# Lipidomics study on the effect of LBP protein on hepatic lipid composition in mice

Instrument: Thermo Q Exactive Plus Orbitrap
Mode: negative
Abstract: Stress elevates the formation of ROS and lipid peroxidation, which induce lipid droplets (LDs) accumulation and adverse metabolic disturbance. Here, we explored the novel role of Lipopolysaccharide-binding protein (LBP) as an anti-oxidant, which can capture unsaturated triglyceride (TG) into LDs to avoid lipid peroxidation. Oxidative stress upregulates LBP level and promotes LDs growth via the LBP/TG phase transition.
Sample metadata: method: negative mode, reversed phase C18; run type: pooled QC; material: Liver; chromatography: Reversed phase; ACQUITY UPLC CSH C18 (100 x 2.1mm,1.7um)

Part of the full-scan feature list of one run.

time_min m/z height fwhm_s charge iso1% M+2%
8.49 242.176 1.5e5 9 - - -
8.51 631.335 1.0e6 7 1 39 -
8.51 825.563 4.3e5 11 - - -
8.51 858.525 2.4e5 7 - - -
8.51 780.480 1.9e5 5 - - -
8.53 782.638 4.4e5 7 1 43 -
8.53 745.534 3.6e5 5 - - -
8.53 832.551 2.8e5 8 - - -
8.56 732.498 1.2e6 5 1 54 -
8.56 700.492 1.1e6 7 1 48 -
8.56 773.581 9.1e5 5 - - -
8.58 818.534 1.2e6 7 1 46 -
8.58 1558.107 9.7e5 5 - - -
8.60 685.482 1.1e6 14 - - -
8.60 723.498 9.7e5 14 - - -
8.60 1633.124 4.4e5 5 - - -
8.62 206.897 1.2e6 8 - - -
8.66 221.638 1.2e6 6 - - -
8.66 221.394 1.0e6 6 - - -
8.66 221.645 5.5e5 6 - - -
8.66 763.120 5.1e5 5 - - -
8.68 763.887 6.9e5 4 - - -
8.68 686.486 5.0e5 14 - - -
8.70 830.497 1.4e6 7 1 59 -
8.70 899.566 1.3e6 6 - - -
8.70 911.568 1.2e6 6 1 56 -
8.70 231.931 8.3e5 10 - - -
8.72 721.503 8.2e5 6 - - -
8.72 327.233 6.2e5 17 - - -
8.74 1634.139 1.3e6 6 1 89 40
8.74 213.144 1.0e6 6 - - -
8.74 213.395 5.0e5 5 - - -
8.74 748.562 3.8e5 9 - - -
8.76 1596.100 1.4e6 5 - - -
8.82 793.539 4.1e5 7 - - -
8.84 845.567 5.0e5 6 - - -
8.84 819.549 3.4e5 8 - - -
8.87 233.154 2.2e5 13 - - -
8.89 879.595 1.3e6 5 - - -
8.91 1174.765 1.2e6 5 - - -
8.91 1612.148 1.2e6 16 - - -
8.91 768.555 8.2e5 8 - - -
8.91 808.549 5.2e5 8 - - -
8.91 207.401 3.3e5 9 - - -
8.91 725.514 3.0e5 20 - - -
8.93 207.144 1.3e6 7 - - -
8.93 425.364 6.7e5 7 - - -
8.93 207.395 6.6e5 5 - - -
8.93 207.150 6.0e5 8 - - -
8.93 752.525 5.0e5 5 - - -
8.93 890.589 4.4e5 11 - - -
8.96 1528.034 3.6e5 12 1 93 -
8.98 738.868 8.0e5 7 - - -
8.98 838.432 6.3e5 7 - - -
8.98 1502.020 5.8e5 5 - - -
8.98 255.233 2.3e5 46 - - -
9.00 872.566 1.0e6 7 - - -
9.04 742.542 1.4e6 5 - - -
9.04 911.570 5.0e5 5 - - -
9.04 303.233 3.7e5 38 - - -
9.09 1572.100 1.0e6 5 1 97 64
9.09 770.534 3.8e5 5 - - -
9.09 864.448 3.7e5 8 - - -
9.09 213.144 3.3e5 5 - - -
9.09 756.556 2.5e5 5 - - -
9.09 747.563 2.3e5 22 - - -
9.09 216.997 2.1e5 31 - - -
9.09 920.564 2.1e5 5 - - -
9.09 877.580 1.9e5 24 - - -
9.11 207.144 8.3e5 6 - - -
9.11 1612.148 4.8e5 5 1 67 -
9.11 801.560 3.1e5 11 - - -
9.11 813.539 2.2e5 16 - - -
9.13 768.557 7.6e5 5 1 61 -
9.13 728.524 7.4e5 9 - - -
9.13 786.529 7.1e5 22 1 45 -
9.15 1454.023 7.8e5 5 1 76 -
9.15 1472.072 6.8e5 4 1 76 -
9.18 836.582 1.1e6 9 - - -
9.18 231.931 8.9e5 26 - - -
9.18 814.433 5.1e5 7 1 80 -
9.20 600.522 7.1e5 13 1 49 -
9.20 1510.084 6.7e5 5 1 98 -
9.20 1492.037 5.9e5 5 - - -
9.20 574.532 4.0e5 4 - - -
9.20 814.502 3.7e5 6 - - -
9.20 299.259 1.1e5 15 - - -
9.22 1238.003 3.5e5 5 - - -
9.22 1488.045 3.5e5 7 1 76 53
9.22 210.144 2.9e5 5 - - -
9.22 1426.840 2.4e5 8 1 97 -
9.22 1560.104 2.0e5 7 - - -
9.24 1456.038 1.3e6 8 1 94 51
9.24 558.466 7.3e5 5 1 45 -
9.24 636.483 6.4e5 5 - - -
9.24 585.486 5.5e5 5 - - -
9.24 522.489 4.3e5 5 - - -
9.24 279.233 4.2e5 46 - - -
9.24 1537.104 3.9e5 5 - - -
9.24 682.472 2.7e5 5 - - -
9.24 297.243 2.1e5 38 - - -
9.24 390.870 2.0e5 13 - - -
9.26 1515.063 2.8e5 5 - - -
9.26 283.264 1.1e5 12 - - -
9.29 851.629 1.8e5 6 - - -
9.29 215.128 1.5e5 34 - - -
9.29 311.223 1.4e5 11 - - -
9.29 285.207 8.3e4 12 - - -
9.31 870.550 2.2e5 11 - - -
9.31 881.571 1.5e5 6 - - -
9.31 848.543 1.1e5 7 - - -
9.33 723.519 4.3e5 5 - - -
9.33 1508.076 1.4e5 7 - - -
9.33 203.146 1.2e5 7 - - -
9.33 491.359 1.1e5 19 - - -
9.35 598.506 1.4e6 7 1 38 -
9.35 799.550 1.3e6 7 1 46 18
9.35 786.566 9.1e5 7 1 55 -
9.35 837.545 2.9e5 33 - - -
9.35 265.148 2.7e5 28 - - -
9.35 813.547 2.6e5 20 - - -
9.35 552.500 2.4e5 5 - - -
9.35 825.564 2.4e5 12 - - -
9.35 1479.879 2.3e5 5 - - -
9.35 755.538 1.5e5 9 - - -
9.35 208.065 1.4e5 10 - - -
9.35 236.105 7.4e4 7 - - -
9.37 832.512 8.4e5 8 1 42 -
9.37 1530.055 2.8e5 7 1 87 43
9.37 762.568 2.6e5 12 - - -
9.37 906.583 2.5e5 5 - - -
9.37 864.447 2.2e5 7 - - -
9.37 235.926 8.7e4 5 - - -
9.40 913.583 8.5e5 7 1 54 -
9.40 884.566 5.2e5 18 - - -
9.40 798.546 4.8e5 5 - - -
9.40 1537.102 4.2e5 4 - - -
9.40 204.144 3.4e5 5 - - -
9.40 756.554 1.8e5 5 - - -
9.40 362.875 1.5e5 13 - - -
9.40 204.150 1.5e5 5 - - -
9.40 391.226 8.6e4 7 - - -
9.42 843.595 6.9e5 12 - - -
9.42 1650.171 5.9e5 5 1 103 -
9.42 864.614 4.9e5 12 1 51 -
9.42 794.569 1.5e5 11 - - -
9.42 582.511 1.4e5 8 - - -
9.42 328.236 9.4e4 9 - - -
9.44 1598.117 8.5e5 7 1 107 73
9.44 1574.118 5.1e5 9 1 91 50
9.44 1688.182 4.9e5 5 1 104 39
9.44 1662.169 2.3e5 9 1 97 -
9.44 702.543 1.7e5 11 - - -
9.46 819.573 1.3e6 4 - - -
9.46 219.906 7.8e5 8 - - -
9.46 868.563 4.3e5 11 1 63 -
9.46 1637.156 2.4e5 5 - - -
9.46 233.154 2.2e5 41 - - -
9.46 921.597 1.9e5 7 - - -
9.46 895.582 1.9e5 8 - - -
9.46 206.972 1.1e5 11 - - -
9.48 844.601 1.3e5 8 - - -
9.51 702.508 5.9e5 8 - - -
9.51 898.581 1.6e5 12 - - -
9.53 790.503 7.4e5 7 1 41 -
9.53 822.439 5.2e5 5 - - -
9.53 687.498 4.2e5 11 1 61 -
9.53 737.514 3.8e5 11 - - -
9.53 824.547 2.3e5 24 - - -
9.53 249.978 1.5e5 28 - - -
9.53 227.129 9.7e4 17 - - -
9.53 235.926 8.8e4 11 - - -
9.55 614.538 1.1e6 4 - - -
9.55 709.506 9.2e5 4 - - -
9.55 760.529 8.8e5 7 1 59 -
9.55 293.176 5.7e5 26 - - -
9.55 820.511 4.9e5 5 - - -
9.55 265.148 3.9e5 5 - - -
9.55 1582.121 3.1e5 5 1 125 -
9.55 362.876 1.1e5 8 - - -
9.55 480.310 1.1e5 15 - - -
9.55 243.160 1.0e5 17 - - -
9.57 439.379 1.1e6 7 - - -
9.57 814.597 8.4e5 8 1 57 -
9.57 1487.090 5.1e5 4 - - -
9.57 836.582 4.1e5 5 - - -
9.60 1612.153 9.0e5 5 1 88 59
9.60 1025.255 6.2e5 5 1 93 96
9.60 1482.091 4.7e5 6 1 88 49
9.60 1456.075 2.5e5 5 1 116 -
9.60 213.113 9.5e4 8 - - -
9.62 1510.165 8.2e5 5 - - -
9.62 715.574 6.5e5 7 1 37 -
9.62 1589.156 3.0e5 10 - - -
9.64 769.548 4.8e5 13 1 37 -
9.66 1535.176 5.0e5 5 - - -
9.66 866.592 4.6e5 5 - - -
9.66 1638.169 4.4e5 8 1 86 -
9.66 801.613 2.2e5 5 - - -
9.66 201.113 1.5e5 21 - - -
